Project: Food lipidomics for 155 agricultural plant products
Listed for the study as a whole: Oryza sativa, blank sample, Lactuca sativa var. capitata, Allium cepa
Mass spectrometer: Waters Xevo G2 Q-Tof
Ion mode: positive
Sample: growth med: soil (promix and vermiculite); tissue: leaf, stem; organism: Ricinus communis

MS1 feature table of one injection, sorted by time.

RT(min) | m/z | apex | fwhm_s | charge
7.16 | 975.808 | 3.8e2 | 7 | -
7.16 | 785.587 | 3.6e2 | 5 | -
7.16 | 974.789 | 2.9e2 | 8 | -
7.17 | 1020.820 | 1.7e3 | 5 | 1
7.17 | 1036.843 | 1.3e3 | 7 | 1
7.17 | 808.685 | 1.1e3 | 3 | -
7.17 | 975.769 | 7.3e2 | 6 | -
7.17 | 891.542 | 5.8e2 | 5 | -
7.17 | 688.479 | 5.6e2 | 5 | -
7.17 | 207.161 | 3.6e2 | 9 | -
7.17 | 969.744 | 2.9e2 | 4 | -
7.19 | 912.658 | 1.1e3 | 5 | -
7.19 | 980.785 | 4.7e2 | 5 | -
7.19 | 985.843 | 4.1e2 | 5 | -
7.19 | 114.093 | 4.0e2 | 8 | -
7.19 | 948.782 | 3.6e2 | 4 | -
7.19 | 429.374 | 3.6e2 | 6 | -
7.20 | 690.499 | 1.1e3 | 8 | -
7.20 | 1469.002 | 1.0e3 | 6 | -
7.20 | 1471.028 | 4.4e2 | 6 | -
7.20 | 786.600 | 3.3e2 | 10 | -
7.22 | 901.528 | 5.8e2 | 4 | -
7.22 | 993.807 | 5.3e2 | 7 | -
7.22 | 782.572 | 4.5e2 | 7 | -
7.22 | 746.497 | 2.8e2 | 7 | -
7.23 | 767.653 | 8.8e2 | 7 | -
7.23 | 984.850 | 5.4e2 | 7 | -
7.23 | 746.510 | 5.4e2 | 6 | -
7.23 | 699.675 | 5.2e2 | 2 | -
7.23 | 783.559 | 3.4e2 | 7 | -
7.23 | 158.154 | 3.1e2 | 5 | -
7.24 | 756.547 | 1.0e3 | 3 | -
7.24 | 920.732 | 9.3e2 | 9 | -
7.24 | 715.658 | 5.9e2 | 6 | -
7.24 | 895.541 | 4.2e2 | 3 | -
7.25 | 698.663 | 1.1e3 | 7 | -
7.25 | 1062.854 | 4.8e2 | 5 | -
7.25 | 906.761 | 3.6e2 | 3 | -
7.26 | 1467.021 | 5.8e2 | 5 | -
7.26 | 971.582 | 5.0e2 | 3 | -
7.26 | 974.611 | 3.8e2 | 3 | -
7.26 | 874.576 | 3.3e2 | 3 | -
7.26 | 783.581 | 3.2e2 | 2 | -
7.26 | 750.620 | 3.1e2 | 2 | -
7.26 | 973.639 | 3.0e2 | 4 | -
7.27 | 931.734 | 9.9e2 | 2 | -
7.27 | 971.619 | 5.3e2 | 3 | -
7.27 | 798.724 | 4.5e2 | 11 | -
7.27 | 843.715 | 3.8e2 | 2 | -
7.27 | 677.607 | 2.9e2 | 3 | -
7.27 | 775.692 | 1.1e3 | 3 | 1
7.27 | 149.020 | 8.3e2 | 2 | -
7.27 | 782.538 | 8.3e2 | 3 | -
7.27 | 427.375 | 7.1e2 | 4 | -
7.27 | 759.557 | 6.3e2 | 4 | -
7.27 | 699.662 | 4.5e2 | 3 | -
7.27 | 544.497 | 4.5e2 | 4 | -
7.27 | 165.067 | 4.2e2 | 3 | -
7.27 | 183.148 | 3.6e2 | 4 | -
7.27 | 575.499 | 3.0e2 | 8 | -
7.27 | 854.722 | 8.1e2 | 7 | -
7.27 | 714.651 | 8.0e2 | 5 | -
7.27 | 596.494 | 5.6e2 | 1 | -
7.27 | 425.375 | 3.5e2 | 6 | -
7.27 | 151.125 | 3.2e2 | 10 | -
7.28 | 862.619 | 1.4e3 | 2 | 1
7.28 | 842.703 | 9.8e2 | 3 | -
7.28 | 982.277 | 7.3e2 | 2 | -
7.28 | 766.664 | 6.7e2 | 2 | -
7.28 | 562.532 | 4.8e2 | 3 | -
7.28 | 1469.023 | 1.2e3 | 9 | 1
7.28 | 873.588 | 9.6e2 | 1 | -
7.28 | 129.101 | 5.6e2 | 3 | -
7.28 | 681.624 | 5.5e2 | 1 | -
7.28 | 338.338 | 3.9e2 | 2 | -
7.28 | 689.490 | 3.1e2 | 2 | -
7.28 | 912.726 | 3.0e2 | 3 | -
7.29 | 190.958 | 1.0e3 | 26 | -
7.29 | 745.998 | 8.2e2 | 2 | -
7.29 | 545.505 | 6.2e2 | 3 | -
7.29 | 1063.863 | 5.5e2 | 5 | -
7.29 | 1466.954 | 5.4e2 | 4 | -
7.29 | 859.773 | 4.8e2 | 3 | -
7.29 | 688.474 | 3.8e2 | 3 | -
7.29 | 714.659 | 1.0e3 | 2 | 1
7.29 | 981.278 | 9.4e2 | 2 | -
7.29 | 712.491 | 4.7e2 | 2 | 1
7.29 | 920.775 | 4.5e2 | 1 | -
7.29 | 782.560 | 4.4e2 | 3 | -
7.29 | 392.277 | 4.3e2 | 4 | -
7.29 | 915.549 | 3.8e2 | 4 | -
7.29 | 395.368 | 3.2e2 | 3 | -
7.30 | 977.818 | 1.1e3 | 6 | 1
7.30 | 409.376 | 8.1e2 | 2 | -
7.30 | 279.163 | 5.6e2 | 3 | -
7.30 | 301.213 | 5.0e2 | 3 | -
7.30 | 341.322 | 4.3e2 | 2 | -
7.30 | 718.538 | 4.1e2 | 2 | -
7.30 | 155.118 | 3.2e2 | 4 | -
7.30 | 888.767 | 3.0e2 | 2 | -
7.30 | 862.626 | 7.7e2 | 3 | -
7.30 | 881.721 | 7.5e2 | 3 | -
7.30 | 1452.007 | 5.0e2 | 1 | 1
7.30 | 279.158 | 4.9e2 | 5 | -
7.30 | 890.038 | 3.6e2 | 1 | -
7.31 | 867.712 | 2.0e3 | 1 | -
7.31 | 652.406 | 1.2e3 | 4 | -
7.31 | 169.135 | 7.8e2 | 11 | -
7.31 | 894.533 | 7.0e2 | 4 | -
7.31 | 983.286 | 5.3e2 | 1 | -
7.31 | 207.162 | 4.8e2 | 6 | -
7.31 | 856.732 | 3.9e2 | 2 | -
7.31 | 752.677 | 3.3e2 | 4 | -
7.31 | 139.124 | 3.2e2 | 5 | -
7.31 | 692.529 | 3.2e2 | 1 | -
7.31 | 845.678 | 3.1e2 | 3 | -
7.31 | 251.183 | 4.7e2 | 7 | -
7.31 | 748.630 | 4.4e2 | 2 | -
7.31 | 956.829 | 4.4e2 | 5 | -
7.31 | 778.535 | 4.3e2 | 3 | -
7.31 | 900.813 | 3.9e2 | 2 | -
7.31 | 677.594 | 2.9e2 | 4 | -
7.32 | 780.540 | 7.6e2 | 2 | -
7.32 | 689.482 | 4.8e2 | 2 | -
7.32 | 909.778 | 4.1e2 | 2 | -
7.32 | 731.644 | 3.9e2 | 3 | -
7.32 | 1413.060 | 3.8e2 | 2 | -
7.32 | 149.025 | 9.2e2 | 9 | -
7.32 | 752.667 | 4.8e2 | 2 | -
7.32 | 301.219 | 3.8e2 | 2 | -
7.32 | 704.642 | 3.1e2 | 3 | -
7.33 | 976.818 | 1.7e3 | 3 | -
7.33 | 614.585 | 1.0e3 | 4 | 1
7.33 | 873.573 | 9.5e2 | 3 | -
7.33 | 1412.011 | 7.1e2 | 3 | 1
7.33 | 894.742 | 6.8e2 | 2 | -
7.33 | 982.280 | 6.7e2 | 2 | -
7.33 | 1409.085 | 5.2e2 | 3 | 1
7.33 | 615.572 | 4.8e2 | 3 | -
7.33 | 910.757 | 4.3e2 | 4 | -
7.34 | 1408.036 | 8.5e2 | 2 | -
7.34 | 858.763 | 5.6e2 | 7 | -
7.34 | 746.507 | 4.3e2 | 3 | -
7.34 | 1004.838 | 4.2e2 | 6 | -
7.34 | 429.375 | 3.3e2 | 4 | -
7.34 | 897.541 | 2.9e2 | 4 | -
7.34 | 724.677 | 2.8e2 | 3 | -
7.34 | 1408.054 | 1.4e3 | 4 | -
7.34 | 880.730 | 1.1e3 | 1 | -
7.34 | 747.606 | 1.0e3 | 7 | 1
7.34 | 1025.823 | 6.9e2 | 2 | -
7.34 | 890.054 | 5.8e2 | 3 | 2
7.34 | 1003.848 | 4.5e2 | 5 | -
7.34 | 199.172 | 3.9e2 | 2 | -
7.34 | 940.770 | 3.5e2 | 3 | -
7.34 | 427.389 | 3.5e2 | 4 | -
7.34 | 729.685 | 3.0e2 | 3 | -
7.34 | 688.660 | 1.9e3 | 5 | -
7.34 | 893.541 | 9.3e2 | 5 | -
7.34 | 1408.089 | 6.1e2 | 6 | -
7.34 | 760.699 | 4.5e2 | 1 | -
7.34 | 733.612 | 2.9e2 | 4 | -
7.35 | 169.132 | 1.2e3 | 3 | -
7.35 | 1017.830 | 7.3e2 | 1 | -
7.35 | 1471.022 | 7.0e2 | 3 | -
7.35 | 183.145 | 6.0e2 | 3 | -
7.35 | 798.711 | 5.3e2 | 4 | 1
7.35 | 761.674 | 4.9e2 | 3 | -
7.35 | 782.546 | 4.8e2 | 3 | -
7.35 | 1079.933 | 3.1e2 | 4 | -
7.35 | 594.476 | 1.6e3 | 3 | -
7.35 | 1407.063 | 1.3e3 | 4 | -
7.35 | 1469.010 | 5.4e2 | 11 | -
7.35 | 542.478 | 4.7e2 | 4 | -
7.35 | 910.732 | 3.2e2 | 3 | -
7.35 | 690.665 | 2.9e2 | 4 | -
7.35 | 165.067 | 2.8e2 | 4 | -
7.36 | 908.757 | 1.1e3 | 7 | 1
7.36 | 147.933 | 9.7e2 | 14 | -
7.36 | 1013.841 | 8.3e2 | 5 | -
7.36 | 171.148 | 6.9e2 | 13 | -
7.36 | 721.707 | 5.0e2 | 3 | -
7.36 | 851.760 | 4.4e2 | 2 | -
7.36 | 894.530 | 4.3e2 | 3 | -
7.36 | 1039.880 | 1.1e3 | 9 | -
7.36 | 651.406 | 9.2e2 | 4 | -
7.36 | 534.423 | 9.1e2 | 15 | -
7.36 | 756.553 | 8.0e2 | 9 | -
7.36 | 716.674 | 5.5e2 | 3 | -
7.38 | 149.931 | 1.2e3 | 26 | -
7.38 | 169.134 | 9.6e2 | 11 | -
7.38 | 1039.897 | 8.2e2 | 6 | -
7.38 | 657.603 | 5.0e2 | 3 | -
7.38 | 614.563 | 4.3e2 | 16 | -
7.38 | 740.670 | 2.9e2 | 3 | -
7.39 | 920.307 | 9.6e2 | 3 | -
7.39 | 714.517 | 4.3e2 | 5 | -
7.41 | 1040.882 | 6.2e2 | 9 | -
7.41 | 167.035 | 5.3e2 | 13 | -
7.43 | 257.222 | 1.8e3 | 9 | -
